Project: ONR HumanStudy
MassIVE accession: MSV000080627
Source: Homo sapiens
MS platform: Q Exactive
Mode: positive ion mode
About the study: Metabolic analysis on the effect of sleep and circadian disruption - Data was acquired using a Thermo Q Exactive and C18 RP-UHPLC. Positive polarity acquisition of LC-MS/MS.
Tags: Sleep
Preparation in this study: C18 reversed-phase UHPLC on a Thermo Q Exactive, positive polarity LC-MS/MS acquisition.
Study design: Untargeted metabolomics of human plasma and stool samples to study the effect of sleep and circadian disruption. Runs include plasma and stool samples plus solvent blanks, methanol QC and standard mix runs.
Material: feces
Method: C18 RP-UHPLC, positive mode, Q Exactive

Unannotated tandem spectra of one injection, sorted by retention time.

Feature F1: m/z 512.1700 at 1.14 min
mass,Abund [%]
90.977,13
106.029,7
123.045,8
124.041,36
137.060,8
139.041,26
149.061,14
155.072,6
167.073,100
177.055,75
183.005,12
184.010,6
197.020,7
209.084,67
227.091,77
228.097,9
250.072,8
260.809,6
268.080,43
464.159,7

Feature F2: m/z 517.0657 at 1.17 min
mass,Abund [%]
139.039,5
194.976,3
210.972,3
223.980,3
237.955,8
252.982,5
264.978,11
265.986,11
266.998,5
277.986,7
314.994,8
316.001,6
325.001,8
334.011,5
338.013,4
343.959,5
343.997,100
345.002,31
346.009,3
362.007,12
363.013,5
476.040,9

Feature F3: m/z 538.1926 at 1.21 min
mass,Abund [%]
104.071,1
123.046,5
139.039,5
147.044,2
151.039,23
152.042,3
153.056,1
163.039,2
165.055,3
181.049,3
193.050,2
217.089,1
285.075,2
303.085,100
304.057,1
304.089,21
305.091,2
435.128,2

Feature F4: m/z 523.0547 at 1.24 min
mass,Abund [%]
85.029,2
123.044,28
139.039,26
147.045,6
151.039,24
165.057,9
181.051,5
194.977,3
210.970,3
212.987,6
252.979,16
264.979,12
266.998,5
291.091,9
303.053,6
303.085,100
304.093,7
325.000,12
326.999,3
345.005,23
346.014,3
363.023,9

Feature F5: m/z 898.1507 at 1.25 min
mass,Abund [%]
123.045,4
139.041,9
210.971,3
252.983,8
264.983,11
265.991,8
266.997,3
277.990,2
314.999,3
316.005,4
324.969,3
325.005,14
343.959,5
343.997,100
345.002,29
362.014,9
363.021,7
386.009,6
387.019,4
476.039,12
477.052,3
494.061,4

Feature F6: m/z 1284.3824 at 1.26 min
mass,Abund [%]
91.925,1
123.044,28
139.039,52
140.043,2
147.046,5
151.039,1
165.055,15
273.078,2
291.055,5
291.085,100
292.089,15
423.130,7
530.513,1
705.257,1

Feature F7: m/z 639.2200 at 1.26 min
mass,Abund [%]
123.045,4
139.041,7
144.081,100
145.085,9
171.093,2
217.097,72
218.100,11
291.089,4
303.089,2
345.007,2
383.138,3
488.540,1

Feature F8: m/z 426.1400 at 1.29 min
mass,Abund [%]
123.044,56
124.047,25
125.051,10
139.039,100
140.042,51
141.044,32
147.044,12
148.047,7
149.050,5
151.039,4
165.055,18
166.058,12
167.062,9
208.068,4
223.094,5
225.109,12
246.992,5
291.086,12
292.089,15
293.091,30
294.093,8
343.998,8

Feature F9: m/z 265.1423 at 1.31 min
mass,Abund [%]
95.049,40
105.070,47
109.065,36
111.044,31
119.086,65
121.065,47
123.080,32
135.080,87
147.080,50
159.080,47
159.116,43
161.098,47
165.091,52
173.096,32
175.075,100
175.112,57
187.112,59
201.127,48
203.106,63
217.125,33
229.122,37
247.132,63

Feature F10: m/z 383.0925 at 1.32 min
mass,Abund [%]
59.055,2
73.029,2
83.981,2
97.029,3
139.041,10
183.102,4
199.907,3
214.788,2
221.080,3
223.096,5
333.181,2
344.003,4
383.092,100

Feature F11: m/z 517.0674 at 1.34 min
mass,Abund [%]
123.045,4
204.982,3
210.971,4
237.958,3
252.981,4
264.983,8
265.990,11
277.990,3
314.997,3
316.005,3
325.004,3
334.017,4
338.012,4
343.959,5
343.997,100
345.002,20
346.012,2
362.014,14
363.019,6
476.051,9
477.048,2
494.056,3

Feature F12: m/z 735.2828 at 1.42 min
mass,Abund [%]
63.931,2
111.932,2
123.045,49
124.049,3
139.039,100
140.043,8
147.046,15
151.040,9
165.055,21
207.067,3
265.147,10
291.085,31
339.165,3
344.807,3
467.197,10

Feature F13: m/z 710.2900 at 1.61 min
mass,Abund [%]
123.046,7
127.040,8
135.003,1
135.046,2
139.041,12
153.055,11
163.040,2
171.154,2
185.081,100
186.084,11
198.964,2
205.809,2
247.063,3
259.064,3
271.064,2
287.057,2
289.073,2
291.089,2
493.170,3

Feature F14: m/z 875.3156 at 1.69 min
mass,Abund [%]
115.040,1
185.081,18
207.862,1
209.083,3
235.096,2
240.127,2
303.087,1
317.088,2
397.153,26
398.153,3
399.163,2
501.157,100
502.161,26
503.165,2

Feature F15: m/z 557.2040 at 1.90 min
mass,Abund [%]
97.028,4
131.051,4
137.061,3
157.051,4
163.075,6
167.072,3
175.062,3
181.050,7
181.088,3
189.057,3
207.065,13
219.102,3
235.099,4
279.090,10
279.119,73
280.127,12
281.073,3
281.104,26
281.139,100
301.072,30
302.079,3
333.138,4

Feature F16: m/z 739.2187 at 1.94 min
mass,Abund [%]
123.044,37
139.041,20
151.030,5
151.040,29
163.040,8
205.050,20
261.040,15
287.061,5
299.056,6
301.077,22
303.049,80
304.058,16
305.068,7
315.054,10
431.136,5
455.095,32
456.101,15
461.142,100
462.154,24
471.190,8
478.964,6
497.113,6

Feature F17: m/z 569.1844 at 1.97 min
mass,Abund [%]
81.034,2
85.029,10
109.030,4
123.046,5
127.041,6
136.063,4
137.062,8
139.041,4
145.052,5
155.072,4
168.141,11
181.053,100
182.056,12
199.063,6
219.104,4
249.089,3
249.116,22
250.118,3
281.140,4
283.151,16
309.130,8
311.150,3

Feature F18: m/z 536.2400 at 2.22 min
mass,Abund [%]
85.028,4
97.028,2
103.039,4
107.049,5
127.039,6
135.080,3
145.049,3
163.060,2
163.075,10
164.078,1
167.070,7
181.049,2
195.102,100
196.105,14
205.086,1
207.101,2
447.346,1

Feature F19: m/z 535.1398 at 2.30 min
mass,Abund [%]
85.028,5
97.029,2
99.045,2
103.039,5
107.049,6
127.039,8
145.050,4
145.086,6
163.075,10
167.070,17
168.076,2
181.049,6
192.039,10
193.049,2
195.102,100
196.105,6
205.050,2
267.156,5
291.119,19
292.127,4
447.347,3
535.142,18

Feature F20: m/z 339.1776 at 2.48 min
mass,Abund [%]
71.049,3
95.050,6
97.065,3
99.044,9
107.087,4
109.066,7
111.081,6
121.065,3
123.080,6
125.096,5
135.080,6
137.060,7
139.075,5
149.096,4
151.075,4
153.091,7
165.091,4
195.101,4
267.157,4
305.142,4
321.173,5
339.177,100

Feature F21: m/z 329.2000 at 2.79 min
mass,Abund [%]
95.085,46
99.044,71
107.085,50
109.065,44
123.080,49
125.060,52
125.096,68
127.075,53
137.060,100
137.096,53
139.075,46
149.096,70
151.039,60
163.075,68
167.106,96
183.102,97
209.116,44
211.076,47
277.147,71
281.173,48
293.173,83
295.158,56

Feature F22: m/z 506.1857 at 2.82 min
mass,Abund [%]
69.034,2
71.049,13
85.065,2
95.050,2
97.029,2
99.045,3
113.060,4
125.097,3
127.040,3
127.075,17
131.050,2
131.070,7
137.061,4
145.086,100
146.089,8
163.075,4
165.093,3
167.072,3
181.049,13
191.094,5
281.101,4
447.346,4

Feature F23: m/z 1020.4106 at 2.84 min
mass,Abund [%]
81.034,1
140.049,1
153.056,3
155.070,3
181.049,100
182.053,9
185.081,19
186.087,1
199.060,12
275.095,1
279.137,3
297.147,4
325.091,5
343.102,11
344.106,2
447.347,2

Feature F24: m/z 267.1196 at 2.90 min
mass,Abund [%]
71.049,45
81.070,58
93.070,52
95.049,45
95.085,49
99.044,100
101.060,58
107.085,53
109.065,48
121.065,45
121.103,48
123.082,59
125.060,47
145.101,52
149.096,51
151.075,47
189.130,50
191.107,73
209.117,83
231.137,84
249.112,46
249.148,87

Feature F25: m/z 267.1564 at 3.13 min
mass,Abund [%]
81.070,24
85.065,20
93.070,22
95.085,23
99.044,36
101.060,23
105.070,20
107.085,21
109.065,24
121.101,25
123.043,22
123.080,36
125.060,27
151.074,27
161.059,28
169.049,25
170.057,33
183.101,38
209.117,31
233.153,22
249.148,23
267.156,100

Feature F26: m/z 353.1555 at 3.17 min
mass,Abund [%]
85.065,48
93.070,51
95.049,48
95.085,40
99.044,100
107.085,56
109.065,70
111.080,39
121.065,43
123.080,66
125.060,45
125.096,61
133.101,43
135.080,45
149.096,39
151.075,40
153.091,99
165.091,47
183.102,41
195.101,52
213.111,65
335.183,53

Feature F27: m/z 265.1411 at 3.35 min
mass,Abund [%]
81.071,22
85.065,18
93.071,19
95.049,20
95.086,22
99.044,47
105.070,19
107.085,19
109.065,27
119.087,20
121.065,23
121.101,31
123.081,27
145.101,21
149.098,20
173.060,24
205.086,26
209.117,26
231.138,18
247.136,22
249.148,33
265.141,100

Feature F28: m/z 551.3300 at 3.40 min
mass,Abund [%]
89.061,16
99.045,13
107.087,20
109.066,15
123.045,14
123.082,15
125.097,22
135.082,15
137.060,22
137.098,14
149.098,13
151.077,14
165.093,12
167.072,19
181.052,15
227.131,15
251.129,14
267.160,15
309.172,13
435.243,14
493.288,13
551.326,100

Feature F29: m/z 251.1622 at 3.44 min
mass,Abund [%]
71.049,5
81.070,5
85.065,5
93.070,8
95.049,5
95.085,6
99.044,10
105.070,5
107.085,8
109.065,6
111.081,5
119.087,5
123.080,10
125.096,5
133.101,7
135.080,5
147.117,6
149.096,6
167.107,5
175.114,6
233.152,6
251.161,100

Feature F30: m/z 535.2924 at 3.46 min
mass,Abund [%]
59.050,49
83.050,46
93.071,54
95.049,63
95.086,40
99.045,77
107.086,78
109.066,56
109.103,40
119.087,42
123.082,45
125.098,95
135.082,42
137.060,100
149.098,52
151.077,43
153.093,43
161.061,39
163.114,43
165.092,42
167.070,78
251.130,49
